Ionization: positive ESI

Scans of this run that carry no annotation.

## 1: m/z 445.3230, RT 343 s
105.0741 100
91.0598 78
119.0900 72
145.1066 64
93.0747 61
143.0913 54
131.0916 53
159.1219 53
107.0894 46
133.1105 42
169.1074 38
237.1747 37
185.1382 34
171.1256 32
183.1219 30
181.1107 29
197.1400 27
195.1250 26
95.0914 25
117.0739 25
168.0930 25
207.1203 25

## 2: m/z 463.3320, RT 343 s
105.0747 100
145.1054 97
107.0905 87
131.0909 84
171.1237 72
183.1219 72
133.1072 67
157.1092 62
159.1232 60
197.1388 60
143.0924 58
119.0913 57
79.0562 55
95.0892 50
93.0764 47
209.1391 47
169.1066 42
129.0733 39
91.0589 39
199.1550 38
185.1386 38
173.1402 37

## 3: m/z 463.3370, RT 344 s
105.0736 100
145.1083 93
91.0597 93
143.0914 76
185.1390 71
93.0740 67
119.0915 65
159.1211 61
169.1048 55
197.1361 53
107.0913 52
157.1089 51
199.1583 46
171.1219 45
183.1220 45
131.0893 41
129.0809 39
95.0910 37
167.0885 36
147.1249 35
211.1548 35
195.1221 35

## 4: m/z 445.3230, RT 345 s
105.0740 100
91.0566 88
145.1069 88
93.0744 80
157.1068 67
131.0902 65
119.0909 63
169.1047 54
159.1222 50
183.1237 50
117.0760 48
107.0882 45
171.1246 44
193.1092 44
143.0907 42
133.1076 39
141.0698 37
155.0939 36
129.0764 32
199.1578 31
95.0910 30
81.0713 28

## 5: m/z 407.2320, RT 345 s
407.2270 100
217.1254 27
356.8558 24
110.0635 17
118.0508 16
183.1212 15
145.0985 14
363.2219 14
364.2008 14
307.1046 12
115.0596 11
374.8860 11
174.0980 11
175.0620 11
289.0903 10
220.1273 8
143.0885 8
301.3206 8
349.1396 8
108.0910 8
156.1443 8
193.1107 7

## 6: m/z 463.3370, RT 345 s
131.0907 100
93.0741 86
171.1235 78
105.0752 76
145.1073 76
183.1243 73
169.1077 72
185.1392 71
129.0742 70
119.0902 70
157.1091 66
91.0584 60
197.1406 50
107.0911 50
143.0907 49
195.1210 44
117.0753 43
155.0899 42
81.0725 41
95.0927 38
147.1217 35
223.1554 35

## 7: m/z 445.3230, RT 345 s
105.0767 100
107.0902 89
145.1059 85
93.0751 79
131.0892 76
129.0765 73
183.1211 65
195.1219 62
133.1055 61
91.0586 59
117.0755 55
169.1033 54
119.0910 52
143.0912 51
185.1395 51
95.0919 42
171.1249 40
159.1228 40
197.1401 39
181.1040 36
157.1085 35
199.1568 34

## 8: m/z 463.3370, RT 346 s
145.1070 100
105.0738 77
171.1209 75
119.0903 70
93.0735 70
131.0900 64
157.1081 62
133.1060 62
147.1203 62
185.1431 61
143.0919 53
95.0909 51
183.1251 51
197.1381 51
91.0582 48
107.0896 45
79.0596 44
159.1224 44
169.1090 39
129.0751 31
223.1591 30
147.0853 30

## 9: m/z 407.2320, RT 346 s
407.2298 100
363.2053 78
213.0915 30
217.1255 22
364.2213 13
210.1482 9
91.0572 9
173.0984 8
95.0889 8
191.0765 7
191.1495 6
162.1110 5
197.1449 5
110.0932 5
173.1154 5
208.1374 5
239.1643 4
243.1178 4
211.1554 4
309.0721 4
85.0592 4
134.1017 4

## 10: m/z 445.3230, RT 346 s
105.0747 100
145.1054 94
91.0575 91
119.0904 81
157.1082 76
131.0917 71
143.0912 63
195.1246 62
171.1243 51
183.1227 50
197.1369 48
133.1071 46
117.0724 45
147.1217 39
159.1228 37
93.0747 36
155.0861 35
181.1073 33
235.1606 29
129.0764 29
128.0676 28
107.0911 28

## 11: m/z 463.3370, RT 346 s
119.0877 100
145.1077 98
105.0747 83
185.1379 74
183.1233 63
147.1210 62
159.1239 58
79.0588 57
131.0901 54
107.0912 53
93.0740 47
211.1575 45
91.0582 44
171.1237 41
225.1742 40
133.1046 40
95.0900 40
143.0922 40
77.0440 40
157.1057 37
169.1062 37
195.1246 36

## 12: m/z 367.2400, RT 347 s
91.0588 100
103.0577 39
119.0537 30
123.0514 22
131.0914 19
117.0750 19
77.0426 17
145.1070 16
155.0886 14
105.0760 13
79.0596 11
93.0742 11
147.0484 10
92.0622 10
95.0524 9
129.0753 9
153.0770 9
141.0746 7
97.0316 7
81.0726 7
143.0947 6
107.0543 6

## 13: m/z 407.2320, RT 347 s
407.2348 100
363.2031 50
213.0968 26
217.1258 21
218.1227 10
278.8916 7
117.0782 6
84.0509 5
150.0986 5
248.9710 5
251.9531 4
257.1197 4
223.9981 4
391.2321 4
93.0767 4
111.0870 4
95.0876 3
157.1046 3
168.1496 3
175.0929 3
265.1193 3
203.0913 3

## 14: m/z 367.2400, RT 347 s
91.0596 100
103.0587 46
119.0547 34
129.0747 23
77.0429 18
117.0731 17
145.1066 17
95.0891 14
128.0666 14
123.0484 14
79.0572 13
93.0775 13
155.0922 12
133.1057 10
131.0916 10
81.0748 10
92.0627 9
181.1059 9
147.0533 8
165.0732 8
107.0903 7
95.0544 7

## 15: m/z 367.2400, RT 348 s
91.0580 100
103.0575 49
119.0530 44
123.0478 28
81.0757 26
77.0434 26
105.0750 25
131.0910 23
93.0728 18
79.0591 18
117.0774 18
129.0758 17
157.0692 15
95.0532 15
95.0907 14
147.0521 13
141.0746 12
157.1015 12
153.0772 11
169.1112 10
121.0699 9
119.0878 9

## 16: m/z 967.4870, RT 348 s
967.4855 100
135.0850 1
652.2798 1
549.2942 1

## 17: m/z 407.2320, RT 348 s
363.2040 100
407.2344 73
364.2048 24
217.1289 24
395.3114 20
213.0975 13
173.1028 11
356.8749 11
295.2300 10
115.0575 9
395.2663 9
278.8972 8
177.1145 8
170.0089 7
230.2614 7
203.0986 6
349.1699 6
349.2736 6
214.2547 6
169.1053 6
143.0820 6
169.0731 6

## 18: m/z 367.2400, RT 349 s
91.0600 100
105.0710 45
103.0596 42
145.1070 27
155.0904 25
119.0574 24
112.0498 22
117.0738 20
93.0734 19
77.0427 17
129.0744 16
115.0628 15
131.0922 15
92.0595 15
79.0592 13
123.0516 11
105.0776 11
153.0756 10
121.0681 10
117.0836 9
157.1060 9
81.0746 8

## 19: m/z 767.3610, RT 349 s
767.3595 100
707.3375 86
708.3425 27
135.0849 10
709.3458 5
173.0992 4
209.1281 3
594.2659 2
610.3061 2
325.1875 2

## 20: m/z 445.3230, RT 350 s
143.0909 100
145.1073 89
105.0753 80
91.0589 76
131.0925 68
93.0738 59
155.0896 56
157.1094 52
169.1089 47
133.1093 44
119.0921 44
147.1247 42
171.1261 41
107.0897 40
195.1214 40
183.1217 37
117.0726 36
181.1046 33
159.1241 33
235.1543 32
121.1082 31
207.1209 30

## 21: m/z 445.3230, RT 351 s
105.0737 100
145.1084 96
91.0578 80
119.0916 60
93.0742 52
157.1084 51
169.1030 49
143.0911 46
131.0902 44
185.1369 44
95.0899 43
181.1067 43
133.1058 38
155.0901 38
171.1197 33
209.1420 30
129.0760 29
195.1209 29
445.3260 29
207.1269 28
237.1671 26
183.1273 26

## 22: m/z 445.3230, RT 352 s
105.0751 100
145.1063 85
143.0916 78
93.0740 73
131.0916 70
117.0747 58
91.0590 56
183.1230 55
133.1057 51
107.0899 51
119.0926 50
157.1066 44
141.0740 40
169.1072 40
249.1743 34
171.1243 33
195.1220 33
223.1591 32
219.1257 31
235.1515 31
95.0902 30
79.0588 29

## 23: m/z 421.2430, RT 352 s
146.9877 100
321.1541 58
221.0652 33
189.1080 21
421.2406 18
322.1571 15
203.0479 14
115.0558 11
339.1260 11
322.2445 10
121.0703 9
257.1692 8
133.0697 8
160.0863 8
312.0317 7
282.0644 7
358.6839 7
147.0669 7
159.1243 7
165.9863 7
172.1235 7
265.2404 7

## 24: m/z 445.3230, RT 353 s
145.1053 100
93.0752 93
105.0746 79
91.0587 66
119.0919 62
169.1064 61
131.0919 57
117.0731 52
197.1398 45
159.1246 44
107.0885 43
133.1062 39
129.0740 38
195.1277 36
143.0919 36
171.1240 35
183.1223 34
207.1244 30
81.0732 30
211.1567 28
179.0919 27
185.1404 27

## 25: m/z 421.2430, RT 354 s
146.9848 100
321.1523 49
221.0587 34
203.0503 18
215.1260 9
223.0605 8
347.8555 8
199.0893 8
235.0965 8
147.1038 7
234.1391 7
365.8640 7
135.1217 6
217.1007 6
241.1672 6
282.1499 6
322.1628 6
195.1187 6
291.8529 6
346.1428 6
280.1597 6
120.9738 5

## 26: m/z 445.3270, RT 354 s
105.0746 100
145.1051 91
157.1102 71
155.0910 71
131.0917 57
119.0904 56
159.1214 55
195.1252 52
169.1067 51
197.1417 42
181.1082 41
91.0579 39
117.0742 38
93.0739 37
143.0907 37
171.1249 36
183.1238 35
107.0889 35
133.1053 35
223.1577 32
81.0758 26
167.0953 24

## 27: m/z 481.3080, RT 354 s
481.3024 100
147.1205 27
115.0826 17
127.0092 11
195.1195 9
189.0977 8
362.0624 7
98.1023 7
224.9750 6
437.7702 6
207.1231 6
380.0697 6
115.0891 6
291.9748 5
407.8042 5
115.0953 5
266.1166 5
294.0026 5
143.0870 5
363.0457 5
441.3416 5
79.0596 5

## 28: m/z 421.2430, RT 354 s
146.9899 100
321.1552 65
221.0608 26
421.2465 24
323.2975 18
221.0708 14
156.0982 14
152.0710 12
335.8903 11
161.1402 10
130.0690 10
165.1223 10
91.0637 8
148.9907 8
151.0908 8
149.1031 8
119.0946 7
129.0819 7
256.2390 7
331.1469 7
137.1076 7
257.1005 7

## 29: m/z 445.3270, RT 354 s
105.0738 100
145.1078 95
131.0911 72
143.0899 64
91.0591 58
93.0737 54
95.0906 51
171.1232 50
195.1241 49
119.0916 48
157.1093 47
169.1069 46
181.1078 44
183.1250 42
117.0746 41
185.1405 41
155.0931 40
159.1235 40
133.1056 39
128.0680 37
209.1367 36
129.0745 35

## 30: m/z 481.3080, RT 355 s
481.3116 100
146.0641 37
146.1065 15
157.0994 14
84.0497 13
98.1006 13
242.1925 13
115.0889 12
70.0702 10
144.0958 10
138.1097 9
334.0464 9
315.1890 9
399.8529 8
173.1366 7
102.0641 7
138.1642 6
181.1135 6
98.0773 6
192.1415 6
172.1188 6
93.0773 5

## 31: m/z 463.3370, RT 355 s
145.1061 100
105.0744 92
93.0733 74
91.0589 71
143.0890 71
183.1256 57
171.1242 56
131.0888 53
197.1378 52
157.1059 50
95.0898 49
155.0898 49
133.1074 48
185.1406 45
199.1462 45
119.0913 44
117.0730 42
169.1099 40
107.0900 40
173.1401 35
195.1222 35
147.0794 32

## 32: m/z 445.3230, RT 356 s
145.1085 100
105.0749 95
143.0908 87
131.0915 85
119.0876 76
169.1053 75
91.0588 72
157.1072 58
95.0905 48
159.1229 46
107.0899 43
93.0752 39
129.0738 38
181.1069 36
197.1421 32
249.1720 31
185.1420 29
171.1198 29
167.0916 28
223.1573 26
77.0408 26
133.1036 26

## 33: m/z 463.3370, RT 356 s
145.1083 100
143.0877 86
171.1237 68
131.0914 68
157.1047 67
91.0581 64
93.0756 61
107.0917 58
105.0738 55
197.1368 53
183.1251 53
117.0740 50
185.1370 48
147.1226 42
195.1263 42
119.0922 41
209.1404 39
159.1238 38
173.1402 38
95.0897 37
169.1063 36
142.0840 35

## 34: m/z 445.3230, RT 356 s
105.0739 100
93.0746 77
195.1249 65
145.1075 65
171.1235 63
143.0916 62
119.0919 57
95.0900 56
131.0915 55
183.1202 53
185.1393 52
107.0910 48
157.1052 46
155.0909 44
91.0598 42
81.0734 39
209.1406 35
151.0815 34
211.1550 33
133.1087 32
197.1373 32
193.1079 31

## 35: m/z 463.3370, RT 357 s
145.1069 100
105.0736 89
119.0904 62
183.1257 61
91.0600 56
157.1070 55
93.0744 54
171.1231 54
143.0901 49
197.1374 48
133.1065 48
159.1232 48
211.1540 43
185.1384 41
95.0886 40
147.1240 38
209.1408 37
131.0913 33
79.0591 30
107.0908 30
267.2246 28
199.1521 27

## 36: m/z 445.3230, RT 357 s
105.0743 100
145.1065 79
157.1066 68
91.0579 64
143.0930 62
119.0912 59
131.0900 53
169.1051 46
183.1217 46
171.1232 43
93.0751 43
155.0912 41
181.1079 35
209.1435 35
107.0922 34
117.0727 31
195.1244 30
173.1400 28
207.1249 28
159.1255 26
185.1412 26
221.1407 26

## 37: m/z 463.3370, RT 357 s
105.0746 100
145.1084 87
143.0922 78
93.0743 64
185.1396 60
119.0906 58
95.0900 56
155.0919 51
107.0905 51
131.0911 50
197.1381 46
91.0600 45
169.1058 44
171.1222 43
183.1255 41
157.1049 34
221.1393 33
117.0741 32
159.1223 29
147.1224 29
141.0751 26
133.1068 26

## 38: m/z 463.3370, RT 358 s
105.0755 100
145.1046 95
159.1229 85
143.0908 84
131.0921 78
183.1242 75
171.1239 74
185.1396 73
157.1083 71
119.0917 70
167.0913 66
91.0604 65
197.1401 62
133.1063 61
129.0759 59
181.1094 58
93.0759 52
209.1381 48
95.0904 46
195.1202 46
155.0924 43
223.1563 42

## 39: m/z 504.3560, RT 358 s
504.3558 100
137.0773 27
138.0753 10
275.0921 8
91.0581 4
211.0973 4
370.2365 4
86.0990 4
364.2355 3
432.1028 3
84.0864 2
310.1652 2
132.0338 2
295.2487 2
486.3535 2
217.0696 2
225.9741 2
237.1815 2
260.1757 2
95.0874 2
136.8654 2
203.8539 2

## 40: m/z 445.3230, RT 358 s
145.1090 100
105.0758 85
155.0933 73
91.0586 72
157.1077 64
93.0753 64
119.0921 63
95.0896 57
131.0914 56
143.0923 56
171.1221 53
107.0917 50
197.1414 49
207.1250 49
195.1277 45
129.0767 44
117.0757 41
183.1213 40
77.0449 38
169.1097 38
209.1385 38
211.1556 35

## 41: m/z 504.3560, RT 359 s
137.0731 100
504.3559 93
258.1131 20
425.8070 13
86.0993 12
407.8076 9
403.2662 8
486.3426 8
244.1283 8
138.0718 8
155.0831 7
85.0327 7
96.0534 6
150.1225 5
268.9739 4
137.1024 4
391.2722 4
132.1131 4
145.1069 4
157.0883 4
296.1796 4
334.2185 4

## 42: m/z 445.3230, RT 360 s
145.1069 100
131.0898 92
143.0932 90
105.0735 89
157.1060 80
183.1244 58
119.0917 55
133.1068 51
169.1064 51
93.0750 47
171.1240 42
91.0587 38
129.0765 36
155.0899 33
207.1227 32
95.0890 32
117.0731 32
107.0892 30
187.1557 29
121.1026 27
197.1377 26
185.1383 26

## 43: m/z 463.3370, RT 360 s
105.0755 100
183.1220 77
91.0585 75
145.1066 74
93.0737 62
143.0929 57
171.1229 52
169.1111 50
197.1381 49
133.1076 46
117.0740 44
157.1088 43
107.0913 43
95.0893 41
159.1217 38
81.0742 37
119.0889 37
195.1229 36
209.1410 36
131.0928 33
161.1366 32
181.1038 32

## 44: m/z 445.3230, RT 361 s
131.0911 100
105.0746 99
145.1071 92
91.0583 77
133.1068 69
93.0740 67
119.0901 63
143.0925 58
159.1222 52
171.1234 49
95.0900 47
107.0897 45
117.0761 41
209.1399 40
155.0894 37
195.1223 34
289.1997 33
167.0943 31
157.1058 30
249.1769 30
169.1066 27
181.1065 27

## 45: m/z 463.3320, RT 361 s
183.1229 100
105.0749 72
145.1080 71
93.0747 66
131.0920 63
95.0911 62
185.1396 52
143.0916 48
155.0931 43
91.0586 42
171.1240 41
181.1100 40
197.1396 38
119.0896 37
157.1067 36
121.1054 32
237.1738 31
133.1057 31
117.0742 31
107.0913 31
159.1174 29
109.1058 28

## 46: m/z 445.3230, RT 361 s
145.1063 100
105.0745 90
131.0913 79
169.1072 74
117.0742 63
183.1247 60
91.0584 60
129.0748 56
93.0748 53
155.0925 50
209.1425 49
133.1073 46
107.0893 43
119.0916 38
157.1078 36
95.0906 33
159.1243 30
207.1254 29
167.0920 29
195.1273 27
79.0587 27
249.1730 27

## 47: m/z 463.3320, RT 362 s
145.1071 100
157.1066 73
119.0913 70
143.0908 62
107.0905 62
93.0737 60
171.1239 51
91.0584 49
131.0899 44
133.1045 43
105.0745 41
183.1230 39
155.0913 38
95.0903 36
185.1393 36
181.1033 34
199.1550 33
169.1087 31
141.0744 28
267.2198 28
135.1241 27
159.1210 27

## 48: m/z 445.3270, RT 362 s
105.0745 100
107.0895 88
91.0589 75
145.1092 69
117.0756 68
119.0896 62
93.0752 62
143.0917 62
131.0904 58
157.1083 56
171.1253 43
133.1064 38
155.0919 38
169.1024 38
183.1226 37
109.1052 37
195.1250 36
81.0742 36
181.1061 32
197.1384 32
84.0867 32
159.1213 30

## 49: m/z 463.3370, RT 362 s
105.0741 100
145.1064 92
171.1201 82
119.0903 68
133.1078 60
93.0731 58
185.1395 57
95.0904 57
91.0578 48
131.0923 47
143.0916 46
211.1496 43
195.1259 42
157.1044 42
155.0903 40
107.0903 38
183.1190 38
81.0743 35
147.1216 35
169.1075 35
159.1238 33
197.1398 33

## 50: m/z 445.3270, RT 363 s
131.0900 100
143.0860 94
171.1239 88
95.0890 83
145.1087 79
93.0743 77
105.0739 73
156.0885 67
183.1238 64
133.1078 64
81.0740 50
119.0904 49
197.1434 48
159.1236 46
221.1414 45
157.1075 44
91.0594 40
181.1059 40
141.0747 37
209.1377 35
169.1075 35
445.3281 34

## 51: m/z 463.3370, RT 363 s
93.0736 100
171.1228 90
133.1071 85
91.0584 85
145.1075 82
159.1224 77
105.0732 76
143.0912 67
169.1081 67
157.1065 63
131.0893 61
119.0912 61
107.0901 58
185.1396 54
197.1388 52
223.1556 50
183.1237 49
81.0740 45
195.1251 45
95.0917 42
129.0736 42
199.1567 41

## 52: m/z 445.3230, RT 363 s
105.0746 100
145.1064 79
131.0912 69
195.1243 54
183.1251 52
143.0912 52
93.0739 47
91.0584 41
133.1050 40
197.1402 37
181.1097 37
117.0743 36
95.0907 36
119.0915 35
157.1096 35
155.0918 33
129.0733 32
107.0895 28
159.1251 25
182.1141 24
169.1083 23
209.1409 22

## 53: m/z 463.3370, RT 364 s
171.1237 100
145.1067 94
105.0750 87
107.0931 63
183.1250 61
143.0917 56
91.0592 56
95.0886 49
133.1055 49
211.1556 49
119.0909 45
181.1049 44
147.1194 43
157.1096 42
93.0745 40
169.1073 39
129.0712 36
79.0573 34
195.1249 32
161.1387 31
223.1556 30
117.0743 29

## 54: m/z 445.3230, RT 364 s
93.0749 100
105.0742 93
145.1064 92
119.0903 64
91.0602 60
143.0920 51
107.0900 48
183.1249 47
131.0895 46
169.1068 46
155.0921 44
159.1248 44
157.1071 41
195.1221 40
209.1398 40
95.0907 39
117.0749 36
133.1084 32
171.1252 32
185.1347 30
235.1619 27
221.1370 27

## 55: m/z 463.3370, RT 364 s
145.1055 100
105.0745 88
185.1396 80
119.0899 71
169.1100 63
93.0761 60
159.1257 59
171.1217 59
95.0875 59
133.1084 54
131.0928 52
91.0589 51
117.0748 48
209.1407 46
157.1104 43
147.1205 38
223.1544 37
143.0939 34
155.0923 34
107.0900 34
183.1258 34
142.0803 31

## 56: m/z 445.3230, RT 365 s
105.0737 100
143.0925 62
91.0589 53
171.1184 50
131.0911 48
169.1070 45
159.1232 43
93.0750 42
119.0918 41
133.1078 36
183.1247 34
145.1079 34
181.1051 33
157.1068 33
117.0729 32
195.1253 32
129.0742 28
197.1391 27
95.0905 25
209.1391 23
107.0917 22
249.1717 22

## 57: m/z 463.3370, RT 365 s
145.1037 100
119.0874 82
105.0742 74
107.0906 66
197.1372 62
133.1066 53
171.1234 50
91.0603 49
183.1234 48
131.0902 48
93.0748 46
143.0904 44
169.1070 40
195.1210 39
223.1560 39
141.0723 37
185.1403 37
156.0992 31
121.1054 31
159.1241 27
168.0992 27
117.0783 27

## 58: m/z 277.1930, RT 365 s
133.9165 100
235.1772 89
179.1143 77
132.9090 49
167.9259 38
150.9205 37
149.9129 31
151.9243 29
105.0763 26
163.0793 24
236.1773 20
201.0569 16
123.0478 14
168.9319 14
219.1466 13
152.9113 11
166.9221 11
150.9060 11
133.0000 10
117.0737 9
88.0819 9
168.1026 9

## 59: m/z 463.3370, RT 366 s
145.1071 100
119.0901 91
91.0586 90
105.0737 83
143.0923 79
195.1235 71
93.0736 67
157.1068 64
107.0894 63
131.0896 61
183.1236 59
133.1085 55
95.0878 53
185.1371 52
159.1252 50
211.1526 40
223.1522 40
155.0928 38
197.1383 37
181.1084 36
141.0736 34
79.0578 32

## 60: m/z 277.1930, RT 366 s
133.9158 100
179.1156 74
132.9075 64
235.1711 58
149.9133 45
131.0828 32
235.1858 30
150.9231 25
169.9386 17
167.9263 13
177.9034 13
133.1099 12
129.0705 12
157.1054 12
195.9249 11
134.1123 10
150.9141 9
236.1846 9
95.0892 8
219.1387 8
153.0781 8
179.9406 8

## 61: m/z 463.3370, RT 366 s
105.0746 100
157.1070 77
145.1051 76
119.0908 66
93.0755 61
131.0901 57
159.1235 52
185.1424 45
91.0594 44
183.1246 43
143.0907 43
171.1230 42
95.0894 40
107.0906 39
155.0944 39
121.0704 33
197.1363 31
79.0595 30
169.1070 30
195.1249 29
347.8260 25
81.0750 25

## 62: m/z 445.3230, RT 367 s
145.1061 100
91.0599 82
183.1243 79
143.0919 75
93.0747 64
105.0751 63
181.1064 61
119.0920 60
107.0899 54
157.1078 52
185.1400 47
117.0743 45
133.1059 41
131.0900 38
169.1061 38
159.1262 32
95.0886 30
221.1393 30
171.1226 27
155.0928 26
249.1753 26
197.1423 25

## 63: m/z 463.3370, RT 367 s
105.0758 100
91.0586 93
119.0901 61
145.1069 60
197.1370 58
93.0723 56
169.1069 56
171.1230 51
95.0905 46
209.1379 46
157.1052 45
155.0904 44
185.1409 43
143.0907 43
131.0900 41
147.1226 40
159.1246 38
211.1556 35
237.1686 35
121.0705 33
133.1069 33
183.1234 33
